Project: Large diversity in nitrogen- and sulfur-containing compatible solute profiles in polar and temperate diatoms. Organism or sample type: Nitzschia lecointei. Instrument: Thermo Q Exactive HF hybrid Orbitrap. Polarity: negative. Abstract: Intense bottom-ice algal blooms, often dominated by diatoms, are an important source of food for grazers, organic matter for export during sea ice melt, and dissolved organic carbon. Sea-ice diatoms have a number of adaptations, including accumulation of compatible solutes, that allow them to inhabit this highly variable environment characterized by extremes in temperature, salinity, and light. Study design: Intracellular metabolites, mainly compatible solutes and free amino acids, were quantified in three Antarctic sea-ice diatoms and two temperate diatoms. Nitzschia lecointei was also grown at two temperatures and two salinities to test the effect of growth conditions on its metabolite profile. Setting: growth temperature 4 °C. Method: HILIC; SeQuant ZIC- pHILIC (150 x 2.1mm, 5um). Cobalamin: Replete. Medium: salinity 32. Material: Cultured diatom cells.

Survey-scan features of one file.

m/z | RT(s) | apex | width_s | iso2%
63.961 | 4 | 6.5e5 | 5 | -
156.996 | 4 | 4.4e5 | 5 | -
228.070 | 4 | 3.5e5 | 4 | -
208.044 | 4 | 2.2e5 | 5 | -
224.038 | 4 | 1.0e5 | 5 | -
186.002 | 4 | 6.2e4 | 6 | -
212.873 | 4 | 5.2e4 | 6 | -
198.022 | 4 | 4.7e4 | 6 | -
180.077 | 5 | 6.8e5 | 6 | -
112.039 | 5 | 6.3e5 | 5 | -
112.003 | 5 | 6.0e5 | 3 | -
164.082 | 5 | 5.8e5 | 3 | -
124.014 | 5 | 5.6e5 | 4 | -
94.040 | 5 | 5.1e5 | 3 | -
99.008 | 5 | 5.0e5 | 3 | -
93.019 | 5 | 4.7e5 | 3 | -
121.028 | 5 | 4.5e5 | 9 | -
128.034 | 5 | 4.2e5 | 24 | -
141.019 | 5 | 3.7e5 | 5 | -
111.008 | 5 | 3.2e5 | 4 | -
148.014 | 5 | 3.1e5 | 6 | -
112.014 | 5 | 2.3e5 | 5 | -
98.955 | 5 | 2.3e5 | 3 | -
138.019 | 5 | 2.3e5 | 6 | -
73.016 | 5 | 2.1e5 | 5 | -
88.003 | 6 | 6.4e5 | 14 | -
101.023 | 6 | 5.6e5 | 4 | -
155.001 | 6 | 4.6e5 | 5 | -
93.033 | 6 | 4.3e5 | 18 | -
87.044 | 6 | 3.5e5 | 16 | -
124.003 | 6 | 2.9e5 | 6 | -
123.008 | 6 | 2.3e5 | 6 | -
129.018 | 6 | 1.7e5 | 6 | -
113.023 | 6 | 1.7e5 | 5 | -
115.039 | 6 | 1.7e5 | 6 | -
125.023 | 6 | 1.2e5 | 6 | -
172.007 | 6 | 7.8e4 | 5 | -
181.991 | 6 | 6.3e4 | 7 | -
148.112 | 7 | 7.2e4 | 5 | -
146.097 | 7 | 1.9e4 | 6 | -
114.935 | 9 | 6.9e5 | 5 | -
209.949 | 9 | 2.8e5 | 5 | -
214.081 | 9 | 2.5e5 | 9 | -
60.982 | 10 | 5.3e5 | 11 | -
116.933 | 10 | 3.4e5 | 40 | -
215.074 | 10 | 3.3e5 | 56 | -
239.140 | 10 | 1.3e5 | 6 | -
60.869 | 11 | 5.3e5 | 5 | -
227.539 | 11 | 1.9e5 | 9 | -
129.091 | 11 | 8.5e4 | 8 | -
143.107 | 12 | 2.0e5 | 66 | -
157.011 | 12 | 1.3e5 | 9 | -
167.057 | 13 | 9.7e4 | 9 | -
60.947 | 14 | 3.4e5 | 18 | -
214.080 | 14 | 3.0e5 | 19 | -
91.021 | 14 | 2.5e5 | 11 | -
60.978 | 14 | 2.2e5 | 35 | -
114.935 | 14 | 5.7e5 | 137 | -
283.637 | 15 | 9.9e4 | 25 | -
99.008 | 15 | 9.4e4 | 6 | -
201.906 | 17 | 1.5e5 | 12 | -
60.869 | 18 | 5.2e5 | 9 | -
60.957 | 18 | 2.4e5 | 9 | -
60.957 | 20 | 3.3e5 | 30 | -
227.534 | 20 | 1.9e5 | 8 | -
227.201 | 20 | 1.3e5 | 43 | -
138.910 | 21 | 2.0e5 | 27 | -
92.049 | 22 | 2.6e5 | 48 | -
283.630 | 23 | 1.0e5 | 6 | -
60.967 | 24 | 5.2e5 | 12 | -
80.011 | 24 | 1.0e5 | 6 | -
60.869 | 25 | 5.4e5 | 7 | -
227.529 | 25 | 1.8e5 | 7 | -
61.004 | 26 | 2.8e5 | 21 | -
92.024 | 27 | 6.9e5 | 5 | -
145.051 | 27 | 6.4e5 | 9 | -
68.013 | 27 | 4.6e5 | 7 | -
133.051 | 27 | 3.8e5 | 7 | -
157.051 | 27 | 3.5e5 | 9 | -
123.055 | 27 | 3.5e5 | 8 | -
150.066 | 27 | 3.2e5 | 9 | -
147.067 | 27 | 2.7e5 | 7 | -
65.997 | 27 | 2.3e5 | 10 | -
186.078 | 27 | 1.9e5 | 9 | -
162.066 | 27 | 1.8e5 | 7 | -
124.051 | 27 | 1.6e5 | 13 | -
96.056 | 27 | 1.3e5 | 9 | -
177.078 | 27 | 1.3e5 | 10 | -
137.035 | 27 | 1.3e5 | 13 | -
97.040 | 27 | 1.1e5 | 14 | -
239.140 | 28 | 1.2e5 | 8 | -
118.040 | 29 | 6.3e5 | 7 | -
131.035 | 29 | 5.5e5 | 9 | -
171.067 | 29 | 4.5e5 | 7 | -
159.067 | 29 | 3.5e5 | 8 | -
146.071 | 29 | 2.1e5 | 9 | -
60.974 | 29 | 1.4e5 | 6 | -
206.163 | 29 | 1.2e5 | 19 | -
293.176 | 29 | 1.2e5 | 13 | -
84.008 | 30 | 1.8e5 | 84 | -
199.170 | 30 | 1.3e5 | 29 | -
138.019 | 31 | 1.2e5 | 8 | -
61.027 | 32 | 2.8e5 | 12 | -
61.005 | 33 | 3.0e5 | 18 | -
100.984 | 34 | 1.7e5 | 48 | -
195.905 | 35 | 1.5e5 | 43 | -
277.145 | 37 | 8.8e4 | 6 | -
61.036 | 38 | 3.1e5 | 26 | -
61.027 | 38 | 2.8e5 | 40 | -
227.522 | 38 | 2.1e5 | 14 | -
283.637 | 38 | 7.2e4 | 5 | -
61.017 | 41 | 4.3e5 | 9 | -
89.023 | 41 | 1.3e5 | 8 | -
293.176 | 41 | 8.0e4 | 8 | -
60.869 | 42 | 6.6e5 | 20 | -
201.906 | 44 | 9.6e4 | 11 | -
227.519 | 47 | 1.8e5 | 14 | -
132.056 | 48 | 5.8e5 | 4 | -
130.040 | 48 | 2.7e5 | 8 | -
123.055 | 48 | 2.2e5 | 8 | -
148.051 | 48 | 1.8e5 | 12 | -
283.637 | 48 | 6.7e4 | 6 | -
82.040 | 49 | 5.7e5 | 4 | -
91.029 | 49 | 5.5e5 | 5 | -
65.013 | 49 | 5.5e5 | 6 | -
92.024 | 49 | 4.5e5 | 8 | -
68.013 | 49 | 3.6e5 | 10 | -
145.051 | 49 | 3.5e5 | 7 | -
136.051 | 49 | 3.0e5 | 8 | -
134.035 | 49 | 2.2e5 | 10 | -
95.024 | 49 | 2.1e5 | 5 | -
72.992 | 49 | 1.5e5 | 8 | -
164.035 | 50 | 1.6e5 | 8 | -
89.023 | 50 | 1.5e5 | 16 | -
250.145 | 50 | 7.7e4 | 10 | -
60.957 | 51 | 2.4e5 | 20 | -
60.967 | 53 | 6.5e5 | 4 | -
157.012 | 53 | 9.1e4 | 11 | -
111.055 | 53 | 1.0e5 | 6 | -
146.024 | 57 | 1.6e5 | 44 | -
60.967 | 59 | 6.1e5 | 11 | -
98.024 | 59 | 4.4e5 | 76 | -
101.023 | 59 | 1.0e5 | 10 | -
61.008 | 60 | 1.3e5 | 8 | -
201.906 | 60 | 8.0e4 | 7 | -
61.004 | 61 | 2.3e5 | 31 | -
92.024 | 62 | 3.7e5 | 5 | -
60.979 | 62 | 3.1e5 | 22 | -
68.013 | 62 | 2.7e5 | 38 | -
107.043 | 62 | 2.5e5 | 6 | -
227.511 | 62 | 2.3e5 | 9 | -
107.024 | 62 | 1.7e5 | 23 | -
61.010 | 64 | 1.4e5 | 9 | -
195.905 | 64 | 1.0e5 | 17 | -
210.059 | 65 | 4.0e5 | 21 | -
88.003 | 65 | 1.8e5 | 28 | -
141.001 | 66 | 1.7e5 | 36 | -
87.008 | 67 | 9.5e4 | 13 | -
61.027 | 68 | 3.0e5 | 25 | -
132.056 | 69 | 6.6e5 | 7 | -
105.045 | 69 | 4.0e5 | 4 | -
157.051 | 69 | 2.7e5 | 6 | -
131.035 | 69 | 2.7e5 | 10 | -
171.067 | 69 | 2.2e5 | 12 | -
214.080 | 70 | 3.1e5 | 21 | -
239.140 | 70 | 1.2e5 | 19 | -
283.637 | 70 | 1.0e5 | 12 | -
61.027 | 72 | 2.9e5 | 7 | -
60.974 | 72 | 2.3e5 | 11 | -
60.869 | 73 | 6.2e5 | 5 | -
111.019 | 74 | 1.1e5 | 13 | -
138.019 | 74 | 8.5e4 | 11 | -
72.992 | 75 | 1.2e5 | 13 | -
65.013 | 76 | 5.5e5 | 6 | -
145.051 | 76 | 4.1e5 | 8 | -
121.051 | 76 | 3.8e5 | 12 | -
163.062 | 76 | 3.7e5 | 7 | -
133.051 | 76 | 3.5e5 | 10 | -
136.051 | 76 | 3.3e5 | 6 | -
147.067 | 76 | 2.8e5 | 4 | -
110.035 | 76 | 2.7e5 | 13 | -
150.066 | 76 | 2.2e5 | 7 | -
124.051 | 76 | 2.2e5 | 9 | -
186.078 | 76 | 2.0e5 | 6 | -
138.066 | 76 | 1.8e5 | 10 | -
201.906 | 77 | 8.6e4 | 8 | -
283.630 | 77 | 8.2e4 | 20 | -
146.965 | 79 | 5.2e5 | 80 | -
227.506 | 79 | 2.0e5 | 16 | -
235.121 | 80 | 1.1e5 | 8 | -
297.153 | 81 | 8.0e4 | 10 | -
61.017 | 82 | 4.0e5 | 20 | -
101.023 | 82 | 1.1e5 | 9 | -
87.008 | 82 | 9.3e4 | 14 | -
283.637 | 82 | 8.1e4 | 5 | -
214.081 | 84 | 2.3e5 | 9 | -
146.024 | 84 | 1.1e5 | 7 | -
60.869 | 87 | 6.2e5 | 8 | -
227.201 | 87 | 1.3e5 | 31 | -
61.027 | 88 | 3.2e5 | 27 | -
